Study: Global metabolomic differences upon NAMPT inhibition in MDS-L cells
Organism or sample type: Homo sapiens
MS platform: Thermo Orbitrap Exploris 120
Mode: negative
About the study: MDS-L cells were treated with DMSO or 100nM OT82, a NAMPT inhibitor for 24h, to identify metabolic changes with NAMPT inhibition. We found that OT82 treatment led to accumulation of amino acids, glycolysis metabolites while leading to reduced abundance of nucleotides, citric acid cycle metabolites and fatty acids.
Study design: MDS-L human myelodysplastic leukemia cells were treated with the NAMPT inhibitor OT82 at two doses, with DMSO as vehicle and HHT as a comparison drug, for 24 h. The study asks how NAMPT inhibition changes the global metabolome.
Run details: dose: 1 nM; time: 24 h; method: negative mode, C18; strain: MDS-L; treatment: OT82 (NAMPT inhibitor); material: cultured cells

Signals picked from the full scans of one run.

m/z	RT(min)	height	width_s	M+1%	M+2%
473.218	2.16	7.2e7	2	28	5
459.202	2.16	1.7e7	2	29	5
157.123	2.16	1.2e7	2	11	-
449.174	2.16	6.1e6	2	25	33
443.242	2.16	2.8e6	14	19	-
134.895	2.16	2.4e6	8	-	-
453.271	2.16	2.1e6	8	21	8
487.419	2.16	1.6e6	2	28	5
470.261	2.16	1.5e6	19	-	-
571.328	2.16	1.1e6	1	35	-
429.180	2.16	9.2e5	3	17	-
136.892	2.16	8.7e5	7	-	-
366.163	2.16	4.1e5	8	22	-
371.138	2.16	3.9e5	13	-	-
365.164	2.16	4.4e6	10	7	9
456.203	2.16	8.5e5	2	25	-
421.148	2.16	7.1e5	15	-	-
241.181	2.16	4.2e5	4	-	-
377.290	2.17	6.0e5	13	-	-
443.196	2.17	4.2e5	7	14	-
211.134	2.17	3.0e6	2	11	-
255.197	2.17	8.2e5	2	24	-
618.477	2.19	5.4e5	1	41	-
313.238	2.19	1.4e6	2	19	-
117.929	2.19	5.9e5	5	-	-
520.394	2.19	4.6e5	9	17	-
392.309	2.19	4.4e5	17	-	-
377.299	2.19	4.0e5	14	13	-
865.502	2.20	1.2e6	2	50	-
411.170	2.20	1.3e6	8	15	-
126.965	2.20	1.1e6	26	-	-
306.197	2.20	7.1e5	15	-	-
413.197	2.20	7.0e5	2	20	-
305.197	2.21	1.0e7	13	12	7
351.203	2.21	7.5e6	12	12	-
519.391	2.21	1.5e6	10	-	-
425.185	2.21	1.5e6	17	19	-
417.341	2.21	7.8e5	18	-	-
389.309	2.21	6.5e7	24	24	3
375.294	2.21	1.8e7	14	21	-
365.218	2.21	1.2e7	12	14	6
467.287	2.21	4.8e6	25	-	-
533.406	2.21	2.7e6	37	34	-
255.233	2.21	7.4e5	20	19	-
428.874	2.21	6.8e5	1	-	-
403.289	2.21	6.7e5	11	25	-
449.295	2.21	5.7e5	11	-	-
430.871	2.21	5.3e5	1	-	-
225.150	2.21	4.6e5	3	-	-
315.254	2.22	1.8e6	2	17	-
127.040	2.22	1.4e6	1	7	-
446.170	2.22	9.8e5	11	15	14
303.181	2.22	5.6e5	2	-	-
257.176	2.23	1.1e8	2	15	1
587.471	2.23	1.0e7	2	38	7
563.381	2.23	4.4e6	2	35	5
83.050	2.23	2.5e6	1	6	-
515.359	2.23	2.0e6	1	29	-
339.179	2.23	1.9e6	2	20	-
183.139	2.23	1.6e6	2	12	-
325.163	2.23	1.2e6	2	-	-
665.449	2.23	9.3e5	3	50	12
671.380	2.23	9.3e5	1	43	-
537.341	2.23	5.3e5	1	29	-
623.348	2.23	5.1e5	2	45	-
731.568	2.23	5.0e5	2	39	-
315.135	2.23	5.0e5	2	-	-
641.358	2.23	4.5e5	2	29	-
313.079	2.23	4.1e6	2	4	14
366.222	2.23	1.3e6	1	-	-
91.022	2.23	6.7e5	1	-	-
353.164	2.23	6.6e5	2	-	-
80.917	2.23	6.6e5	6	-	-
297.047	2.23	4.4e5	1	-	-
314.078	2.24	7.2e5	2	13	-
173.046	2.24	4.3e5	3	-	-
171.139	2.25	6.3e6	2	11	-
867.518	2.25	4.0e5	3	77	-
501.435	2.25	1.0e6	2	32	-
243.197	2.25	9.4e5	2	15	-
477.344	2.25	4.8e5	2	32	-
471.264	2.25	4.0e5	10	19	-
118.927	2.26	8.0e5	2	-	-
366.222	2.26	1.4e6	8	-	-
341.174	2.27	3.5e6	12	-	-
343.171	2.27	1.4e6	10	-	-
885.550	2.28	2.8e6	7	50	-
468.290	2.28	1.1e6	22	-	-
445.239	2.28	1.0e6	15	-	-
271.228	2.28	7.0e5	3	17	-
125.900	2.28	4.5e5	27	-	-
327.254	2.28	4.0e5	2	-	-
118.927	2.28	1.0e6	2	-	-
134.895	2.29	1.1e6	3	-	-
365.265	2.29	4.5e6	64	-	-
407.265	2.29	1.1e6	22	-	-
339.200	2.29	9.2e5	16	23	-
293.179	2.29	5.0e5	21	-	-
311.169	2.30	1.9e6	61	19	6
297.153	2.30	8.1e5	21	-	-
269.212	2.30	8.0e5	3	18	-
248.080	2.30	3.9e5	9	-	-
173.046	2.31	8.3e5	14	-	-
65.015	2.32	1.7e6	1	-	-
197.155	2.32	5.7e5	2	14	-
367.262	2.33	1.5e6	64	19	3
82.954	2.33	4.8e5	17	-	-
342.178	2.33	4.3e5	13	-	-
265.148	2.33	1.9e6	79	14	6
325.184	2.33	1.6e6	21	21	-
366.269	2.33	8.2e5	64	12	37
309.174	2.33	5.1e5	59	17	-
185.155	2.34	7.4e5	2	13	-
233.155	2.34	6.0e5	1	16	-
297.244	2.35	3.9e5	2	18	-
134.866	2.35	4.2e5	58	-	-
123.902	2.36	9.1e5	30	-	-
165.041	2.37	6.9e5	1	-	-
564.344	2.40	5.0e5	4	33	8
132.868	2.41	1.1e6	86	-	-
205.160	2.41	7.6e6	2	15	1
213.186	2.43	3.9e5	3	-	-
80.917	2.44	6.5e5	4	-	-
199.170	2.45	2.1e6	2	14	-
529.466	2.45	8.2e5	2	37	-
299.259	2.46	4.4e5	2	23	-
297.244	2.47	4.5e5	2	13	-
271.228	2.51	4.7e5	2	13	-
225.186	2.51	4.2e5	4	17	-
213.186	2.52	5.3e5	2	13	-
564.344	2.53	5.7e5	2	35	-
78.919	2.57	6.5e5	1	-	-
695.312	2.59	2.3e6	2	37	9
753.227	2.59	5.6e5	2	37	13
698.287	2.59	5.4e5	2	32	8
681.296	2.59	5.2e5	2	30	-
671.268	2.59	4.3e5	2	47	38
327.233	2.60	7.0e5	2	26	-
118.933	2.64	4.9e5	24	-	-
80.917	2.67	7.0e5	18	-	-
303.233	2.69	9.2e5	2	23	-
227.202	2.69	3.4e6	2	15	1
557.497	2.69	1.1e6	2	35	9
83.025	2.70	8.2e5	1	-	-
329.249	2.72	5.4e5	2	25	-
159.939	2.72	5.2e5	21	-	-
253.217	2.73	1.2e6	4	20	-
78.919	2.73	6.8e5	28	-	-
80.917	2.76	6.6e5	5	-	-
241.217	2.81	1.2e6	2	18	-
136.892	2.81	4.1e5	2	-	-
112.986	2.82	1.8e6	85	-	-
173.046	2.82	8.2e5	22	-	-
123.902	2.82	5.9e5	11	-	-
118.933	2.82	5.8e5	22	-	-
127.001	2.82	4.0e5	28	-	-
80.917	2.84	6.3e5	3	-	-
65.015	2.86	1.3e6	3	6	-
173.046	2.86	6.2e5	4	-	-
509.362	2.97	1.8e6	91	28	36
159.939	2.97	7.1e5	15	-	-
267.233	2.97	5.6e5	2	19	-
161.914	2.97	6.1e5	25	-	-
173.046	3.00	6.3e5	8	-	-
118.933	3.05	5.6e5	2	-	-
255.233	3.07	2.3e7	2	18	1
585.528	3.07	3.2e6	3	38	6
351.221	3.07	7.7e5	2	17	6
173.046	3.07	6.8e5	5	-	-
78.919	3.07	6.2e5	2	-	-
337.236	3.07	6.6e5	3	21	-
536.381	3.09	6.3e5	68	-	-
78.919	3.09	5.9e5	3	-	-
281.249	3.10	4.6e6	2	20	1
611.544	3.10	6.4e5	2	44	-
78.919	3.14	6.0e5	1	-	-
173.046	3.16	6.2e5	19	-	-
269.249	3.23	4.1e5	4	-	-
80.917	3.24	6.8e5	51	-	-
78.919	3.24	6.4e5	8	-	-
269.249	3.32	5.0e5	2	17	-
161.914	3.36	7.8e5	24	-	-
78.919	3.39	6.3e5	10	-	-
65.015	3.41	9.7e5	2	-	-
126.965	3.46	1.4e6	94	-	-
295.264	3.47	4.1e5	2	25	-
78.919	3.50	5.9e5	3	-	-
161.914	3.52	8.2e5	18	-	-
99.926	3.57	3.9e5	4	-	-
341.174	3.59	5.1e5	27	-	-
173.046	3.59	5.1e5	17	-	-
156.945	3.61	5.0e5	12	-	-
214.859	3.62	4.8e5	5	-	-
99.926	3.62	5.2e5	3	-	-
283.264	3.64	1.3e7	3	20	-
613.560	3.64	8.1e5	4	44	8
135.895	3.64	5.6e5	9	7	-
379.252	3.64	5.5e5	3	17	-
134.895	3.65	5.7e6	11	-	-
136.892	3.65	1.8e6	11	-	-
